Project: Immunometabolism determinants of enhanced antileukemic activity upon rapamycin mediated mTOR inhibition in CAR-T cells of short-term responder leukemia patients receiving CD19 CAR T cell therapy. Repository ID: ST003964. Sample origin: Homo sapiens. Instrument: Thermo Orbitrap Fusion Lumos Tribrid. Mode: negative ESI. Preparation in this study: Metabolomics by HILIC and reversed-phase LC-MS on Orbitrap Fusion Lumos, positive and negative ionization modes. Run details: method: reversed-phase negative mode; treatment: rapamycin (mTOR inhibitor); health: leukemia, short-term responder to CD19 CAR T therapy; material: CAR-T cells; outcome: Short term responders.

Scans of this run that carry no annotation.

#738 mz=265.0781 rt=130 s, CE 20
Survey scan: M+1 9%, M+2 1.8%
large, above 15% of base peak | 121.044
small, below 15% | 77.054; 117.936

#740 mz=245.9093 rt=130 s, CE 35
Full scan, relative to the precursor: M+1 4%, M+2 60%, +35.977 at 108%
large, above 15% of base peak | 125.873

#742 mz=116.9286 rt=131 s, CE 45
large, above 15% of base peak | 99.925
small, below 15% | 116.928

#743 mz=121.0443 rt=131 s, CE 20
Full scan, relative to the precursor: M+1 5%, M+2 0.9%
large, above 15% of base peak | 77.054; 78.058
small, below 15% | 103.031

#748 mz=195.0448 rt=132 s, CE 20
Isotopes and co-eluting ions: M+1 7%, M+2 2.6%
large, above 15% of base peak | 87.042; 88.015; 88.048; 89.021; 89.054; 112.015; 113.021; 114.027
small, below 15% | 60.053; 90.027

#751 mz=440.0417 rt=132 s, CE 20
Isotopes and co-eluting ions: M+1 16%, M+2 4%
large, above 15% of base peak | 296.007
small, below 15% | 297.010

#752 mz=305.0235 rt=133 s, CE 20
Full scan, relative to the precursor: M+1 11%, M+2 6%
large, above 15% of base peak | 200.982
small, below 15% | 305.023

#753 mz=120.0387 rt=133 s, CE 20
large, above 15% of base peak | 76.048; 120.038
small, below 15% | 77.054; 101.021

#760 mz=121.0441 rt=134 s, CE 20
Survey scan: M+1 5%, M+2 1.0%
large, above 15% of base peak | 77.054; 79.059
small, below 15% | 44.998; 78.058; 104.032

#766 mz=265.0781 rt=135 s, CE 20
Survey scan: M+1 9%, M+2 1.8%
large, above 15% of base peak | 121.044
small, below 15% | 77.054

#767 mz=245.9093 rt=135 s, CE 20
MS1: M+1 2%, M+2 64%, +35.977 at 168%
large, above 15% of base peak | 125.873
small, below 15% | 149.619; 149.627; 245.909

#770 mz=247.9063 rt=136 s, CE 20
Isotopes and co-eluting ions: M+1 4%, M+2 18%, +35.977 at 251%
large, above 15% of base peak | 127.870
small, below 15% | 247.906

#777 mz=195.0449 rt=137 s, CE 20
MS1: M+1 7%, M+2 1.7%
large, above 15% of base peak | 88.015; 88.048; 89.021; 89.054; 112.015; 113.021; 114.027
small, below 15% | 87.042; 90.027; 104.929

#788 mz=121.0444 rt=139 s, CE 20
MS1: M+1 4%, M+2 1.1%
large, above 15% of base peak | 77.054; 121.044
small, below 15% | 102.027

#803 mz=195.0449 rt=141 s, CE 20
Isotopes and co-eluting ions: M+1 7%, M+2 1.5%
large, above 15% of base peak | 87.042; 88.015; 88.048; 89.021; 89.054; 104.929; 112.015; 113.021; 114.027
small, below 15% | 90.027

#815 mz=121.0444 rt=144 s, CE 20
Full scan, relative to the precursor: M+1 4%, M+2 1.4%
large, above 15% of base peak | 77.054
small, below 15% | 102.027; 121.044

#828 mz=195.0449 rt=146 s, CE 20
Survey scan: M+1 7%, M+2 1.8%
large, above 15% of base peak | 88.015; 88.048; 89.021; 89.054; 104.929; 112.015; 113.021; 114.027
small, below 15% | 87.042; 90.027

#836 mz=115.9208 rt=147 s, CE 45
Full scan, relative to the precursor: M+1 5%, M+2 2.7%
large, above 15% of base peak | 99.925
small, below 15% | 41.998; 83.931; 115.920

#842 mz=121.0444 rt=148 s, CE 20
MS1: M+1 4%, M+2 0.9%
large, above 15% of base peak | 77.054
small, below 15% | 75.008; 102.027; 121.044

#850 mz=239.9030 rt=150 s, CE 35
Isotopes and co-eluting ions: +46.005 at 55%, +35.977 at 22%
large, above 15% of base peak | 53.910; 59.986; 79.007; 84.881; 96.076; 143.022; 149.908; 151.923; 167.918; 219.918

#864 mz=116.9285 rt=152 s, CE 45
large, above 15% of base peak | 99.925
small, below 15% | 116.928

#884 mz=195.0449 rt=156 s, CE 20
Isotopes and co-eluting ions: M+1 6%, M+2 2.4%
large, above 15% of base peak | 87.042; 88.015; 88.048; 89.021; 89.054; 104.929; 112.015; 113.021; 114.027
small, below 15% | 90.027

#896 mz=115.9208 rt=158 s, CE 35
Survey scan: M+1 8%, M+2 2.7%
large, above 15% of base peak | 99.925; 115.920
small, below 15% | 41.998; 83.931

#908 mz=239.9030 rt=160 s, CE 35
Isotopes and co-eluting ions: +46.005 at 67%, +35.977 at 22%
large, above 15% of base peak | 48.909; 93.069; 149.907; 151.923; 167.918

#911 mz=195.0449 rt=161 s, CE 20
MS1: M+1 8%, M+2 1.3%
large, above 15% of base peak | 88.015; 88.048; 89.021; 89.054; 104.929; 112.015; 113.021; 114.027
small, below 15% | 87.042; 195.045

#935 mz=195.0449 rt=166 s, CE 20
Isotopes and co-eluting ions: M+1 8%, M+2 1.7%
large, above 15% of base peak | 87.042; 88.015; 88.048; 89.021; 89.054; 104.929; 112.015; 113.021; 114.027
small, below 15% | 90.027

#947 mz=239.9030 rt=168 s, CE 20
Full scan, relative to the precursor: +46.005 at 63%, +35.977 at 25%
large, above 15% of base peak | 149.907; 151.923; 167.918
small, below 15% | 80.926; 85.908

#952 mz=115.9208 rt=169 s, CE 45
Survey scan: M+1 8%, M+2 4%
large, above 15% of base peak | 99.925
small, below 15% | 41.998; 83.930; 115.920

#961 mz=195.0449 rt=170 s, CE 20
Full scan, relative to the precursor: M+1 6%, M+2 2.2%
large, above 15% of base peak | 87.042; 88.015; 88.048; 89.021; 89.054; 104.929; 112.015; 113.021; 114.027
small, below 15% | 90.027

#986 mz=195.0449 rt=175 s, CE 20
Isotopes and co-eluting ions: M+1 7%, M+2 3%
large, above 15% of base peak | 87.042; 88.015; 88.048; 89.021; 89.054; 104.929; 112.015; 113.021; 114.027
small, below 15% | 160.842

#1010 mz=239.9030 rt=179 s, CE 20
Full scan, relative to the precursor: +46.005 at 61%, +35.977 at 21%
large, above 15% of base peak | 149.580; 149.587; 149.596; 149.603; 149.612; 149.621; 149.630; 149.638; 149.645; 151.923

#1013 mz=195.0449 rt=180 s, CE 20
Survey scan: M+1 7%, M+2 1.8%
large, above 15% of base peak | 87.042; 88.015; 88.048; 89.021; 89.054; 104.929; 112.015; 113.021; 114.027; 130.992

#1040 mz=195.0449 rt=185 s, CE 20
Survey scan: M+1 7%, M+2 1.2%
large, above 15% of base peak | 87.042; 88.015; 88.048; 89.021; 89.054; 104.929; 112.015; 113.021; 114.027; 160.842

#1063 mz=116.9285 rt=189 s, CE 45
large, above 15% of base peak | 99.925
small, below 15% | 116.928

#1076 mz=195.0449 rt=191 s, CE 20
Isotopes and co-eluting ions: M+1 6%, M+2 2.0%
large, above 15% of base peak | 87.042; 88.015; 88.048; 89.021; 89.054; 104.929; 112.015; 113.021; 114.027; 130.992

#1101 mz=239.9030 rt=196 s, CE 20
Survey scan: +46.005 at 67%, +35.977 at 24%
large, above 15% of base peak | 47.906; 58.039; 76.962; 149.908; 151.923; 167.918; 226.153

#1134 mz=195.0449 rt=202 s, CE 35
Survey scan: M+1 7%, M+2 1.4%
large, above 15% of base peak | 87.042; 88.015; 88.048; 89.021; 89.054; 104.929; 112.015; 113.021; 114.027; 160.842

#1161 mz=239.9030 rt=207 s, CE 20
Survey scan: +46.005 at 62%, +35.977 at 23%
large, above 15% of base peak | 44.002; 44.004; 77.077; 129.139; 149.907; 151.923; 167.918

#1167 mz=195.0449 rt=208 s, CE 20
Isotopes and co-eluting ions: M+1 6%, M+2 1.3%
large, above 15% of base peak | 88.015; 88.048; 89.021; 104.929; 112.015; 113.021; 114.027; 130.992; 160.842
small, below 15% | 89.054

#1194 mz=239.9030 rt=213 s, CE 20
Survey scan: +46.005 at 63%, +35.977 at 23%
large, above 15% of base peak | 73.869; 96.618; 149.599; 149.606; 149.614; 149.623; 149.632; 149.648; 149.907; 151.923

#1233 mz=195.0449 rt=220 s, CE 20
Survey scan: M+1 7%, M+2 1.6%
large, above 15% of base peak | 88.015; 88.048; 89.021; 89.054; 104.929; 112.015; 113.021; 114.027; 130.992; 160.842

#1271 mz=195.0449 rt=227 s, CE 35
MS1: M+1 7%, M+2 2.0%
large, above 15% of base peak | 61.059; 88.015; 88.048; 89.021; 89.054; 90.028; 104.929; 113.021; 114.027; 160.842

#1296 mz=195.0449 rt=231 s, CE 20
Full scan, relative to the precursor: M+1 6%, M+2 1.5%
large, above 15% of base peak | 88.015; 88.048; 89.021; 89.054; 104.929; 112.015; 113.021; 114.027; 130.992; 160.842

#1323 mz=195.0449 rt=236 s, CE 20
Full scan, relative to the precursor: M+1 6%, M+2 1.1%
large, above 15% of base peak | 87.042; 88.015; 88.048; 89.021; 89.054; 104.929; 112.015; 113.021; 114.027; 130.992

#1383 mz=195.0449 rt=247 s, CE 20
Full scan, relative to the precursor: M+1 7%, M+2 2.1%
large, above 15% of base peak | 87.042; 88.015; 88.048; 89.021; 104.929; 112.015; 113.021; 114.027; 130.992; 160.841

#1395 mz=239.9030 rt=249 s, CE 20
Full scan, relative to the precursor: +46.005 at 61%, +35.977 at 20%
large, above 15% of base peak | 45.006; 51.025; 134.014; 151.923; 187.929

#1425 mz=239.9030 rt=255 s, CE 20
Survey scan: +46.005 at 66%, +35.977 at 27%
large, above 15% of base peak | 149.598; 149.606; 149.614; 149.623; 149.631; 149.640; 149.648; 149.655; 149.907; 151.923

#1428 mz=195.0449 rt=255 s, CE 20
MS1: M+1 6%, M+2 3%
large, above 15% of base peak | 88.015; 88.048; 89.021; 89.054; 104.929; 112.015; 113.021; 114.027; 130.992; 160.842

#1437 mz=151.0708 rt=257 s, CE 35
large, above 15% of base peak | 86.051; 88.067; 106.077
small, below 15% | 43.934; 57.024; 58.955; 60.993; 68.018; 100.913; 110.144

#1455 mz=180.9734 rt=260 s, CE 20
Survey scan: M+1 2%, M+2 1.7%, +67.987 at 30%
large, above 15% of base peak | 44.998; 92.920; 112.985; 136.909; 136.983
small, below 15% | 68.995; 86.986; 88.988; 92.993; 156.923

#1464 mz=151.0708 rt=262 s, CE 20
large, above 15% of base peak | 88.067; 88.988; 106.077; 151.070
small, below 15% | 86.051; 122.952

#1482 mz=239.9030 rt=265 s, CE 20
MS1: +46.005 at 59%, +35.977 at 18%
large, above 15% of base peak | 47.025; 54.026; 81.061; 116.130; 149.908; 151.923

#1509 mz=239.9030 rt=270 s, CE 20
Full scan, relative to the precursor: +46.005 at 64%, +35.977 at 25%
large, above 15% of base peak | 79.077; 95.050; 149.908; 151.923; 205.154

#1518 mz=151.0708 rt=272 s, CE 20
large, above 15% of base peak | 88.067; 88.988; 106.077
small, below 15% | 44.998; 100.081; 107.050; 151.070

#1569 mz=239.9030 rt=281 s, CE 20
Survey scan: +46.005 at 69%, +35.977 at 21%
large, above 15% of base peak | 49.042; 149.907; 151.923; 167.918; 168.901; 224.873; 228.857

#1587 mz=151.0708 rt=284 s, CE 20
large, above 15% of base peak | 88.067; 88.988; 106.077
small, below 15% | 40.986; 43.016; 151.070

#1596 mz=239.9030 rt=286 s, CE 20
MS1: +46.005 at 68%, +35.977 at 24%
large, above 15% of base peak | 87.019; 132.021; 151.923; 219.982; 235.917; 237.108
small, below 15% | 75.073

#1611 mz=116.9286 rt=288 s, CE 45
large, above 15% of base peak | 99.925
small, below 15% | 116.928

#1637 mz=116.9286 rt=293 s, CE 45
large, above 15% of base peak | 99.925
small, below 15% | 116.928

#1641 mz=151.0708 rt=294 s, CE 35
large, above 15% of base peak | 86.051; 88.067; 106.077
small, below 15% | 40.973; 111.094

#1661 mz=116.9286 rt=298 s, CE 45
large, above 15% of base peak | 99.925
small, below 15% | 116.928

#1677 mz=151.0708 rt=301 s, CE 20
large, above 15% of base peak | 88.067; 88.988; 106.077
small, below 15% | 86.051; 151.070

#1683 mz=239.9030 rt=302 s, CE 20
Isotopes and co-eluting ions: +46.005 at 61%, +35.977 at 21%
large, above 15% of base peak | 68.074; 93.992; 148.018; 151.923; 171.901

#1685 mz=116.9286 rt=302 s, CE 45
large, above 15% of base peak | 99.925
small, below 15% | 116.928

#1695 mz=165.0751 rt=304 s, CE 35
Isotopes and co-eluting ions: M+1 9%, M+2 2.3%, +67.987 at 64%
large, above 15% of base peak | 72.009; 78.959; 96.960; 96.969
small, below 15% | 44.998; 92.058; 108.937; 126.966; 136.932; 148.048

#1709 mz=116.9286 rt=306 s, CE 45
large, above 15% of base peak | 99.925
small, below 15% | 116.928

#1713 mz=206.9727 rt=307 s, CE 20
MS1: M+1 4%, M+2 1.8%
large, above 15% of base peak | 44.998; 101.941; 118.993; 162.982; 206.972
small, below 15% | 67.889; 97.104; 117.936

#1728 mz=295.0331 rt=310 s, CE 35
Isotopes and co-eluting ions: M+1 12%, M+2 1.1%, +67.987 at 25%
large, above 15% of base peak | 127.966; 148.048; 165.074; 173.971
small, below 15% | 72.009; 109.074; 133.170; 176.993; 201.925; 252.079

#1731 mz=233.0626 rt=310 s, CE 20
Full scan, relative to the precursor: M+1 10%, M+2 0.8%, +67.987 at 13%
large, above 15% of base peak | 165.075
small, below 15% | 44.998; 72.009; 148.048

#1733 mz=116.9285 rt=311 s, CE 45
large, above 15% of base peak | 99.925
small, below 15% | 116.928

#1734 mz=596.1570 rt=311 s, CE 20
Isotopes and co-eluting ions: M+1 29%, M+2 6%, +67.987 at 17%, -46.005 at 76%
large, above 15% of base peak | 266.007; 386.083; 387.086
small, below 15% | 267.009; 384.068

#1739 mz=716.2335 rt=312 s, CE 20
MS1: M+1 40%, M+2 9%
large, above 15% of base peak | 386.083
small, below 15% | 387.086

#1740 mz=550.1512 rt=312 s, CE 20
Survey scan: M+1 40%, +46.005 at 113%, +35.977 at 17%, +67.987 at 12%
large, above 15% of base peak | 386.083; 387.086
small, below 15% | 384.067; 385.076; 403.086

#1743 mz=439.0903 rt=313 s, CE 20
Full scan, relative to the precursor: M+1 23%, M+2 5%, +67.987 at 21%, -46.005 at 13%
large, above 15% of base peak | 273.007; 291.017; 393.083
small, below 15% | 263.022; 394.086; 411.094

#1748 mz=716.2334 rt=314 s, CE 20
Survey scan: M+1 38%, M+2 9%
large, above 15% of base peak | 386.083; 387.086
small, below 15% | 388.089

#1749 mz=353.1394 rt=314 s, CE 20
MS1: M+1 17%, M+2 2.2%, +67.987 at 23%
large, above 15% of base peak | 165.075
small, below 15% | 353.139

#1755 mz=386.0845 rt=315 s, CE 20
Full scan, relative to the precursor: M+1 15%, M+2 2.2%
large, above 15% of base peak | 126.936; 129.939; 151.003; 176.012; 220.001; 222.017; 238.012; 266.007; 273.007; 291.018

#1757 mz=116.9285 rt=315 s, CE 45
large, above 15% of base peak | 99.925
small, below 15% | 116.928

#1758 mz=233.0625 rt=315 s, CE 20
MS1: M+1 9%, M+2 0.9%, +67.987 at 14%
large, above 15% of base peak | 165.075
small, below 15% | 44.998; 72.009; 148.048

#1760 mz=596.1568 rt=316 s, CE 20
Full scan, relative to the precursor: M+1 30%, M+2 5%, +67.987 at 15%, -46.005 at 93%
large, above 15% of base peak | 266.007; 386.083
small, below 15% | 267.010; 384.068; 387.086

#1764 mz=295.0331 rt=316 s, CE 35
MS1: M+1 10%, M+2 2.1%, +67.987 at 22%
large, above 15% of base peak | 127.966; 148.048; 165.074; 173.972
small, below 15% | 60.945; 72.009; 118.944; 118.966; 146.961; 172.152

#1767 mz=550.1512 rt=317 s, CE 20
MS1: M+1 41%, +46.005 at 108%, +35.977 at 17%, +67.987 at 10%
large, above 15% of base peak | 386.083; 387.086
small, below 15% | 369.056; 384.068; 385.075; 403.086

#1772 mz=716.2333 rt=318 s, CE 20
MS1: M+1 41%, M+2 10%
large, above 15% of base peak | 386.083
small, below 15% | 387.086

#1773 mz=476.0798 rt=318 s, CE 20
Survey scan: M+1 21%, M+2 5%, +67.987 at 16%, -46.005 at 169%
large, above 15% of base peak | 266.007
small, below 15% | 145.930; 222.017; 267.010

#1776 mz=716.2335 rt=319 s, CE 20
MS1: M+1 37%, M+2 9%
large, above 15% of base peak | 386.083; 387.086
small, below 15% | 175.071; 388.088

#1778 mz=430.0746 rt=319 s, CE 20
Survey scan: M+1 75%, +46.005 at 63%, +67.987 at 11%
large, above 15% of base peak | 220.001; 222.017; 266.007
small, below 15% | 238.012; 264.999; 267.010; 292.010; 385.076; 403.087

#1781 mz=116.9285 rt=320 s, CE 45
large, above 15% of base peak | 99.925
small, below 15% | 116.928

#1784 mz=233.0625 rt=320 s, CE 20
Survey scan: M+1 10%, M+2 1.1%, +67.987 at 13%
large, above 15% of base peak | 165.075
small, below 15% | 44.998; 72.009; 99.945; 148.048

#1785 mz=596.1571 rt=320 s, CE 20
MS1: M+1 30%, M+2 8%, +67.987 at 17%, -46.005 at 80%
large, above 15% of base peak | 266.007; 386.083
small, below 15% | 267.009; 387.086

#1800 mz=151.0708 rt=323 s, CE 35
large, above 15% of base peak | 86.051; 88.067; 106.077
small, below 15% | 40.956; 46.027; 48.965; 53.014; 60.993; 85.078; 88.988

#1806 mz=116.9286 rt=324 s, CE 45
large, above 15% of base peak | 99.925
small, below 15% | 116.928

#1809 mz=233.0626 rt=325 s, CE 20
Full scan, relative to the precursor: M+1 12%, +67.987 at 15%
large, above 15% of base peak | 99.945; 165.074
small, below 15% | 44.998; 73.900; 96.969; 143.935; 148.048; 160.917; 163.022; 183.035

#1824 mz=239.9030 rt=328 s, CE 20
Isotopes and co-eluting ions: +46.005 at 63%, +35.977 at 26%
large, above 15% of base peak | 48.924; 77.973; 79.058; 123.837; 129.160; 151.923; 187.186; 233.210

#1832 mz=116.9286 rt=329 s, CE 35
large, above 15% of base peak | 99.925; 116.928
small, below 15% | 73.029

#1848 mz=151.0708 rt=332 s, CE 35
large, above 15% of base peak | 86.051; 88.067; 106.077
small, below 15% | 40.996; 41.004; 43.978; 58.031

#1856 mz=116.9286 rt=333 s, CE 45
large, above 15% of base peak | 99.925
small, below 15% | 116.928

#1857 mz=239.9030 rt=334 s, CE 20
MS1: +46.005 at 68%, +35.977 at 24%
large, above 15% of base peak | 55.001; 64.893; 76.890; 134.044; 151.923; 201.195

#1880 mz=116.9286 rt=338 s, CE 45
large, above 15% of base peak | 99.925
small, below 15% | 116.928

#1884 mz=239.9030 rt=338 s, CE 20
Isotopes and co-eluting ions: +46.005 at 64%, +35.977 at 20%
large, above 15% of base peak | 149.599; 149.607; 149.615; 149.624; 149.632; 149.641; 149.648; 149.656; 149.664; 151.923

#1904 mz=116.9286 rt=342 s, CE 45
large, above 15% of base peak | 99.925
small, below 15% | 116.928
